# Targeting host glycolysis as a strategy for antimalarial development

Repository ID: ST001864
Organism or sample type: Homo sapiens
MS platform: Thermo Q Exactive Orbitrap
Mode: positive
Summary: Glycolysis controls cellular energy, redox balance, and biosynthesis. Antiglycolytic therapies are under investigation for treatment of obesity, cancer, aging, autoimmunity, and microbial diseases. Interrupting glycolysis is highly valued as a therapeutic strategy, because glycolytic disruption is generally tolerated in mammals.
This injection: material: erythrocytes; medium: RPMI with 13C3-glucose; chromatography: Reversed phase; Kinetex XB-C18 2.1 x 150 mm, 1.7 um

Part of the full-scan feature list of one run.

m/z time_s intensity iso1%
79.022 3 1.1e8 -
79.022 8 1.1e8 -
100.076 12 1.0e7 -
74.061 16 1.1e7 -
74.061 18 1.1e7 -
79.022 24 9.5e7 -
74.061 24 1.1e7 -
100.076 26 1.0e7 -
121.029 27 7.2e5 8
139.039 27 5.5e5 -
177.164 33 2.3e6 14
235.206 33 5.6e5 18
257.248 33 3.8e5 -
79.022 34 9.2e7 -
74.061 34 1.1e7 -
195.175 34 1.2e6 13
84.045 37 3.6e6 -
100.076 38 1.0e7 -
79.019 38 6.6e5 -
79.026 39 3.3e5 -
131.118 42 9.5e6 -
79.022 44 8.4e7 -
135.946 44 5.4e5 -
131.118 46 9.5e6 -
174.957 46 7.4e5 -
133.930 46 5.0e5 -
79.022 47 8.4e7 -
141.959 47 9.8e5 -
149.941 47 9.0e5 -
172.957 47 8.2e5 -
200.973 47 6.2e5 -
303.884 47 6.1e5 -
199.988 47 5.9e5 -
115.965 47 5.9e5 -
184.986 47 5.8e5 -
151.941 47 5.3e5 -
111.021 47 5.1e5 -
182.985 47 4.8e5 -
159.969 47 4.7e5 -
116.972 47 4.4e5 -
139.988 47 4.3e5 -
125.961 47 4.2e5 -
99.513 48 1.1e6 -
79.024 49 6.2e5 -
140.951 50 5.0e5 -
131.974 50 4.9e5 -
154.990 50 4.7e5 -
100.511 50 4.5e5 -
113.964 50 2.4e6 -
131.930 50 7.8e5 -
98.513 50 5.7e5 -
79.022 54 7.7e7 -
100.076 54 9.8e6 -
83.038 54 5.4e5 -
223.064 55 4.9e5 -
257.248 55 4.1e5 -
82.538 56 1.0e7 -
117.991 56 1.6e6 13
141.007 56 1.6e6 13
136.001 56 8.7e5 11
214.981 56 4.3e5 -
159.017 56 9.1e5 12
157.084 57 2.8e6 7
128.020 58 1.1e7 3
151.035 58 8.6e6 4
94.046 58 5.1e6 -
123.041 58 4.3e6 4
73.533 58 1.1e6 -
152.036 58 1.0e6 9
141.051 58 7.9e5 12
95.045 58 7.3e5 -
80.949 58 5.9e5 -
94.546 58 5.5e5 -
124.042 58 5.3e5 -
165.007 58 4.1e5 -
171.099 58 3.5e5 -
231.971 58 3.5e5 -
100.025 58 4.7e6 2
110.009 58 3.7e6 4
71.030 58 2.5e6 -
82.015 58 2.0e6 14
83.537 58 2.0e6 -
96.922 58 1.4e6 -
129.020 58 1.3e6 10
83.040 58 9.2e5 -
101.031 58 6.7e5 -
101.026 58 6.3e5 -
111.010 58 5.1e5 -
158.165 58 3.7e5 -
83.038 59 1.8e6 -
118.035 59 9.8e5 15
242.000 59 4.3e5 25
72.029 59 4.1e5 -
71.530 59 3.3e5 -
133.097 60 1.8e6 6
90.527 60 1.2e6 -
70.014 60 4.9e5 -
98.919 60 4.8e5 -
99.532 60 3.7e5 -
203.223 60 8.7e6 11
